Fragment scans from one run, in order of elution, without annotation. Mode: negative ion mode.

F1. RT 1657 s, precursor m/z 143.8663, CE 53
51.794 50 | 59.170 59 |
75.493 68 | 84.484 66 |
92.089 63 | 143.867 100

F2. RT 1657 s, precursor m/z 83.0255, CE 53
54.466 43 | 70.153 46 |
70.766 50 | 74.844 49 |
83.026 100

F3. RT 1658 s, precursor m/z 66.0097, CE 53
55.515 6 | 58.108 6 |
63.702 6 | 66.010 100

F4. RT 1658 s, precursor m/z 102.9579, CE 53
59.898 65 | 73.030 100 |
92.924 77

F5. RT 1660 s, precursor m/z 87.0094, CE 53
56.721 38 | 58.376 35 |
71.646 42 | 79.168 37 |
85.501 44 | 87.010 100

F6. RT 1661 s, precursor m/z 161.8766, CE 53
50.078 30 | 87.097 38 |
91.975 36 | 93.904 36 |
143.867 93 | 156.025 39 |
161.877 100

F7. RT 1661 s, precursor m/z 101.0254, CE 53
57.971 100 | 82.106 97 |
95.000 96

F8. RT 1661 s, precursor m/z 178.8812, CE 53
57.976 100 | 58.302 27 |
71.464 27 | 82.580 28

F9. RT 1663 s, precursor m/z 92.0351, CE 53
61.197 15 | 92.035 100

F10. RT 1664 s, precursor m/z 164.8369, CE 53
54.709 11 | 57.997 10 |
58.881 11 | 82.435 11 |
88.421 11 | 95.717 11 |
154.867 13 | 164.837 100

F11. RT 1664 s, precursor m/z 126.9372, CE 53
66.993 52 | 82.947 100 |
90.121 47 | 106.571 52

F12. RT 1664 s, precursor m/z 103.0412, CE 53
57.034 100 | 59.014 66 |
61.946 47 | 73.029 63 |
103.041 95

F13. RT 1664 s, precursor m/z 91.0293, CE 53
52.408 61 | 91.029 100

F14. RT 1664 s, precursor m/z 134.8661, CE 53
106.463 16 | 108.707 17 |
113.044 17 | 134.867 100

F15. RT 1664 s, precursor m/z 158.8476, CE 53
50.080 43 | 54.341 56 |
77.483 50 | 91.214 52 |
120.318 60 | 125.082 59 |
129.788 59 | 147.606 51 |
158.848 100

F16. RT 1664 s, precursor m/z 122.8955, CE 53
56.986 84 | 63.068 84 |
90.886 100

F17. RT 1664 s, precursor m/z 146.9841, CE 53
61.988 100 | 89.025 6

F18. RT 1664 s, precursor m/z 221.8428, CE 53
64.103 45 | 75.231 60 |
91.973 61 | 95.394 56 |
98.665 49 | 140.522 46 |
145.434 53 | 180.703 56 |
210.255 60 | 221.843 100

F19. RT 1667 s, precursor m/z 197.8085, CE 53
91.974 13 | 160.843 35 |
162.840 100 | 197.809 43

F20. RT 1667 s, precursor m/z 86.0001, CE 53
85.995 28 | 86.000 100

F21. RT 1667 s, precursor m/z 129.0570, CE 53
55.764 34 | 60.262 35 |
61.350 35 | 66.862 34 |
70.114 36 | 84.944 100 |
100.727 40

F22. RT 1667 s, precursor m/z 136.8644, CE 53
62.796 26 | 67.200 26 |
76.486 37 | 86.266 37 |
93.036 78 | 105.130 31 |
111.207 33 | 136.864 100

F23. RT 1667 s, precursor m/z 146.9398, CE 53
61.988 100 | 69.054 5 |
73.023 5 | 81.897 6 |
89.025 12

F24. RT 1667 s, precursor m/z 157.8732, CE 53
57.975 100 | 59.971 20 |
61.410 19 | 61.505 16 |
64.421 19 | 83.376 18 |
94.332 23 | 133.816 21 |
148.520 19 | 157.873 26

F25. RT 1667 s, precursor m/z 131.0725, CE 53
58.655 62 | 58.961 78 |
62.623 74 | 63.400 100 |
95.280 76 | 118.027 90 |
131.073 94

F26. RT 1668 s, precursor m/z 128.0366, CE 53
64.324 60 | 66.872 66 |
69.886 56 | 81.771 67 |
91.975 81 | 113.190 64 |
128.036 100

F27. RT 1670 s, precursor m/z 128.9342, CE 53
58.992 83 | 60.081 75 |
82.072 82 | 84.944 100

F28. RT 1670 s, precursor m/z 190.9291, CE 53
59.732 99 | 66.711 94 |
68.343 88 | 99.325 100 |
102.951 93 | 104.970 86 |
133.313 93

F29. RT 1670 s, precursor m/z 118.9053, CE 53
53.384 86 | 54.774 77 |
57.357 77 | 62.719 73 |
74.482 80 | 96.015 100 |
111.238 100

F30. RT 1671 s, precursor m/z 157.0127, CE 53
54.654 25 | 69.490 23 |
73.287 24 | 89.025 100 |
152.850 32

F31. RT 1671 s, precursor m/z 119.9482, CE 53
61.988 100 | 73.470 11 |
95.769 11 | 115.756 10

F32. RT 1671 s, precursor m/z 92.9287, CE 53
65.014 100 | 69.280 44

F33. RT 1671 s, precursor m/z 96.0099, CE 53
50.003 57 | 68.014 100 |
79.633 35

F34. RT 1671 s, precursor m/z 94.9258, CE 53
58.105 100 | 58.553 81 |
67.104 90 | 74.434 96 |
84.433 98 | 87.872 93

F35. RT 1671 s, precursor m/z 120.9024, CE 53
52.810 81 | 54.032 81 |
59.437 100

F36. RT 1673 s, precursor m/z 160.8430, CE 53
62.408 3 | 65.867 3 |
66.661 2 | 68.816 3 |
85.155 3 | 146.567 3 |
160.843 100

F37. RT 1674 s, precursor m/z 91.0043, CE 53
52.977 81 | 60.900 75 |
84.577 100 | 84.593 97

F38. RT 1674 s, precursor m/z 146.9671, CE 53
57.083 5 | 61.988 100 |
63.875 5 | 89.776 4

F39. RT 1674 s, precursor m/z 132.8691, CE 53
52.252 14 | 53.140 14 |
59.631 15 | 61.572 18 |
61.903 15 | 64.633 15 |
80.255 17 | 86.540 14 |
88.029 14 | 91.454 17 |
121.287 17 | 132.869 100

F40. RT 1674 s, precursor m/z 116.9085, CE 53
73.030 21 | 80.979 20 |
99.927 100

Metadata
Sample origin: Rattus norvegicus
Instrument: Thermo Q Exactive Orbitrap
This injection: material: serum; treatment: fluoxetine; time: 3 weeks treatment; health: chronic social isolation (depression model); dose: 15 mg/kg/day; chromatography: HILIC; SeQuant ZIC-HILIC (150 x 2.1mm,5um)
Dataset: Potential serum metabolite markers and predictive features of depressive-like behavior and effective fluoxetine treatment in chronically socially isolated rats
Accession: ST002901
